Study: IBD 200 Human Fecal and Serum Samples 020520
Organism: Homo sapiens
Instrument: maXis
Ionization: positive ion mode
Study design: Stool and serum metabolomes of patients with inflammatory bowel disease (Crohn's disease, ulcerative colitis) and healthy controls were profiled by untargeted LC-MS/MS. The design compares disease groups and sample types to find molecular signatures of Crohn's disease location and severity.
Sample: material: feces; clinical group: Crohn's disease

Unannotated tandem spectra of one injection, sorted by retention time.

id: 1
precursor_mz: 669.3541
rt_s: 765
#m/z;rel_int %
667.3268;8
411.2245;9
336.9279;10
335.1832;8
335.1492;8
295.1446;7
293.1400;12
265.1368;7
253.1028;13
237.1079;8
227.9540;7
226.9513;100
216.9202;8
213.1113;7
205.0411;7
200.9513;23
195.0979;10
193.0850;11
179.0635;7
158.9625;40
123.0395;8
90.9748;21
//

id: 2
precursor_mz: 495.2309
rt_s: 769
#m/z;rel_int %
493.2351;11
425.2132;10
365.1671;9
318.7890;5
307.1577;6
271.1105;6
265.1444;6
249.1120;8
237.1130;20
226.9501;62
219.0962;6
193.0848;13
181.0842;6
179.0668;7
158.9629;100
123.0403;8
90.9764;69
83.0593;9
//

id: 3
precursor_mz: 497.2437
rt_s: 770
#m/z;rel_int %
383.2019;4
323.1446;4
318.7932;8
311.1479;4
295.1502;5
283.1186;4
267.1210;8
265.1447;4
250.1146;4
237.1076;7
226.9505;43
209.0730;5
197.0856;5
195.0977;5
193.0833;4
181.0834;5
175.0349;4
158.9635;100
137.0553;13
123.0402;14
121.0597;5
90.9758;71
//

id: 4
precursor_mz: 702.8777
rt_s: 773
#m/z;rel_int %
700.6328;2
699.6274;4
430.9167;5
362.9261;15
295.1532;3
294.9407;4
227.9563;2
226.9509;100
200.9493;3
193.0830;2
181.0812;3
158.9625;13
137.0581;3
123.0407;3
90.9760;5
//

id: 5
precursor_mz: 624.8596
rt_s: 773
#m/z;rel_int %
623.0338;25
622.0308;100
558.0128;2
541.0132;3
540.0054;14
477.9924;3
475.9935;5
367.1643;3
267.1203;3
226.9508;14
218.9191;2
216.9197;4
200.9498;6
186.9648;2
158.9642;7
123.0402;6
90.9773;8
//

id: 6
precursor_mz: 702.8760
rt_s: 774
#m/z;rel_int %
443.2253;2
430.9113;5
362.9261;20
361.1921;2
351.1759;3
294.9383;3
269.1377;2
265.1025;3
249.1115;2
237.1122;4
231.0609;3
227.9555;3
226.9514;100
211.0938;5
209.0741;2
200.9527;8
197.0779;5
193.0863;2
158.9628;20
123.0403;4
90.9754;9
//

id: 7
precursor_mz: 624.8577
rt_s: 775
#m/z;rel_int %
623.0334;20
622.0303;100
541.0071;2
540.0061;11
477.9940;4
475.9971;3
413.9817;3
352.8955;3
237.1099;2
226.9507;12
218.9181;3
216.9223;8
200.9519;9
158.9623;3
137.0558;3
103.0123;3
90.9772;5
//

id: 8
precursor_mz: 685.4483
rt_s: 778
#m/z;rel_int %
683.5875;23
683.3615;13
354.8958;11
352.9024;14
349.1962;11
336.9201;12
325.1607;12
298.9766;13
277.1364;12
237.1095;34
226.9519;100
223.0910;12
218.9207;22
216.9206;45
200.9518;23
197.0808;12
179.0684;17
158.9636;32
137.0601;15
123.0412;19
121.0623;12
90.9748;23
//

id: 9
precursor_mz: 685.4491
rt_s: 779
#m/z;rel_int %
683.6329;30
683.3405;11
519.3046;12
441.1935;14
410.8571;20
383.1648;17
351.1369;12
271.1146;14
251.1276;18
237.1072;20
231.0545;13
226.9517;100
218.9235;15
216.9229;46
200.9537;28
197.0824;18
181.0882;12
179.0715;13
177.0886;12
165.0593;11
158.9619;39
//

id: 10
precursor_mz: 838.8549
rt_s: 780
#m/z;rel_int %
566.8846;8
498.9004;15
446.8970;5
432.9120;5
430.9133;54
404.9106;5
379.1700;4
363.9276;7
362.9254;68
352.9018;6
336.9251;10
298.9673;4
294.9391;13
237.1117;4
235.1385;4
227.9525;5
226.9510;100
216.9207;6
200.9521;9
197.0767;5
158.9638;10
123.0410;4
//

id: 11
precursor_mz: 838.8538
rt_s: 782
#m/z;rel_int %
702.9835;4
640.8373;4
634.8716;11
566.8887;5
498.9029;27
463.8849;4
436.8732;6
432.9150;5
431.9212;4
430.9126;49
426.8481;4
385.0671;5
363.9237;5
362.9288;66
295.1490;4
294.9431;21
281.1390;5
267.1248;5
255.1190;5
226.9518;100
209.0767;4
158.9639;18
//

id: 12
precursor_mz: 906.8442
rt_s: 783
#m/z;rel_int %
702.8632;9
685.4454;6
634.8907;6
567.8811;6
566.8776;6
540.8802;7
498.9022;35
472.8974;13
431.9200;10
430.9120;53
404.9106;10
362.9251;70
336.9250;23
295.1539;6
294.9383;18
259.1293;6
226.9511;100
218.9210;6
200.9539;8
167.0647;5
158.9642;14
90.9732;11
//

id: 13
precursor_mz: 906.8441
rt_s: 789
#m/z;rel_int %
844.8058;6
838.8419;8
770.8513;8
702.8720;10
640.8169;3
634.8683;11
566.8930;24
540.9009;4
499.9011;4
498.8997;34
472.9013;4
432.9239;3
431.9206;5
430.9144;82
364.9334;3
363.9345;6
362.9266;100
325.1585;4
294.9448;10
228.9567;4
226.9506;68
158.9646;13
//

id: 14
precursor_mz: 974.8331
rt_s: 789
#m/z;rel_int %
838.8353;6
702.8611;18
636.8943;4
634.8776;24
608.8746;3
567.8939;5
566.8884;40
504.8556;4
502.9293;5
498.8994;42
472.9006;9
432.9127;7
431.9188;7
430.9116;100
364.9313;4
362.9281;51
336.9293;11
294.9384;7
226.9514;58
200.9536;5
158.9637;7
90.9757;7
//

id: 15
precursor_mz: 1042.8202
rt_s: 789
#m/z;rel_int %
974.8216;6
909.8351;6
838.8425;16
772.8126;7
771.8658;8
770.8524;37
703.8599;6
702.8679;59
676.8502;8
635.8737;8
634.8779;60
608.8806;7
566.8895;74
540.8972;10
498.9026;67
431.9161;11
430.9164;92
404.9200;6
362.9270;42
336.9284;6
226.9508;100
158.9624;10
//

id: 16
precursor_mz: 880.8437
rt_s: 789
#m/z;rel_int %
676.8550;6
609.8770;6
608.8809;30
582.8750;7
540.8901;33
514.8839;6
498.9040;6
473.9052;10
472.9000;84
446.9036;8
430.9146;13
420.8855;8
410.8599;7
404.9156;69
363.9327;6
362.9222;9
336.9277;100
226.9520;70
216.9307;7
200.9514;42
158.9628;23
90.9761;6
//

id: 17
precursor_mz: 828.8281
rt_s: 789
#m/z;rel_int %
676.8516;9
556.8688;19
540.8961;8
498.8984;7
488.8783;11
472.9013;12
430.9156;33
422.8756;12
420.8842;38
378.9115;8
362.9262;37
354.8968;9
352.8991;37
336.9303;10
310.9239;6
284.9101;7
226.9503;100
218.9191;11
216.9240;31
200.9554;11
158.9638;21
90.9774;8
//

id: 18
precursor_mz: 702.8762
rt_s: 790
#m/z;rel_int %
498.9048;3
430.9130;12
362.9257;20
294.9402;5
227.9525;5
226.9515;100
158.9630;13
90.9756;8
//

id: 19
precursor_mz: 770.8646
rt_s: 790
#m/z;rel_int %
566.8865;3
498.9030;5
431.9157;3
430.9135;28
363.9285;3
362.9262;33
294.9361;9
227.9540;2
226.9511;100
158.9623;11
90.9770;4
//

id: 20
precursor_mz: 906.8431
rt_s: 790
#m/z;rel_int %
770.8507;5
702.8656;10
634.8761;19
568.8857;3
566.8875;29
500.9030;4
499.9045;5
498.9007;40
472.8978;3
432.9225;5
431.9088;9
430.9131;100
420.8863;5
362.9252;93
352.8997;4
341.0282;3
336.9267;4
294.9387;17
226.9512;95
200.9505;5
158.9640;15
90.9755;10
//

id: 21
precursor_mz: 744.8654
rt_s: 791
#m/z;rel_int %
676.8583;4
608.8794;20
540.8887;32
474.9077;7
473.9041;8
472.9012;100
430.9142;5
405.9255;5
404.9138;72
362.9259;10
336.9259;84
268.9372;4
226.9519;29
200.9525;23
158.9635;9
123.0419;4
90.9776;6
83.0591;14
64.9762;4
//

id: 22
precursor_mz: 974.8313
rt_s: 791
#m/z;rel_int %
906.8542;3
838.8387;4
770.8548;5
703.8612;3
702.8628;22
634.8754;17
608.8871;3
567.8838;3
566.8888;40
540.9052;3
499.9047;3
498.9041;38
472.9034;3
431.9238;9
430.9138;100
363.9301;6
362.9254;37
294.9368;12
226.9516;55
200.9500;3
158.9635;6
90.9762;4
//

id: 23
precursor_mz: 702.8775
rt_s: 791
#m/z;rel_int %
430.9128;5
362.9244;18
294.9390;5
227.9538;5
226.9512;100
200.9536;3
158.9635;17
90.9762;8
//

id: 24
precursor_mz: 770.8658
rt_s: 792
#m/z;rel_int %
566.8915;3
498.9052;4
430.9150;23
362.9261;38
294.9377;10
227.9561;6
226.9510;100
158.9623;10
90.9763;3
//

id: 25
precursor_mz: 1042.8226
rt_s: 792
#m/z;rel_int %
1034.7853;4
906.8398;10
838.8400;12
771.8477;5
770.8555;22
702.8618;48
635.8856;17
634.8796;65
608.8721;6
566.8915;68
499.9072;5
498.9009;87
431.9173;8
430.9152;100
362.9266;35
336.9204;5
226.9508;58
200.9536;7
158.9630;23
90.9742;5
//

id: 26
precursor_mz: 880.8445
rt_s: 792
#m/z;rel_int %
786.8484;5
718.8544;7
676.8577;11
650.8538;7
608.8779;19
582.8817;4
540.8902;44
474.9062;11
472.9026;88
430.9206;10
405.9148;6
404.9145;59
362.9277;10
352.9098;7
337.9294;4
336.9284;100
226.9513;58
221.1152;5
200.9528;41
158.9670;9
90.9792;4
//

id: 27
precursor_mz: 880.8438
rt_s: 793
#m/z;rel_int %
854.8207;6
676.8651;6
650.8549;8
610.8886;7
609.8766;5
608.8739;37
541.8868;11
540.8917;72
472.9038;100
430.9124;12
405.9173;10
404.9148;79
404.8719;6
378.9165;9
369.1903;5
362.9253;19
337.9440;9
336.9263;92
294.9374;6
226.9503;49
200.9498;35
90.9740;9
//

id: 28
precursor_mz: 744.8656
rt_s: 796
#m/z;rel_int %
743.1693;8
731.9152;6
679.1874;6
472.9022;15
404.9100;24
337.9286;9
336.9244;66
283.1097;7
282.8918;6
280.8905;6
268.9349;6
226.9503;41
211.0993;5
201.9498;6
200.9522;100
158.9639;8
//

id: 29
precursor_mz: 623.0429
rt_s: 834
#m/z;rel_int %
558.0189;28
541.0074;11
540.0064;100
478.9903;6
477.9908;42
475.9924;19
457.9904;4
455.9876;23
415.9741;11
413.9769;12
395.9681;4
393.9694;19
353.9543;5
331.9531;7
289.9420;6
//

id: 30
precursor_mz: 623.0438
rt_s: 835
#m/z;rel_int %
558.0152;22
541.0097;8
540.0060;100
477.9881;35
475.9915;17
457.9801;5
455.9867;15
415.9699;10
413.9768;11
393.9706;15
351.9584;8
331.9521;9
125.9898;4
//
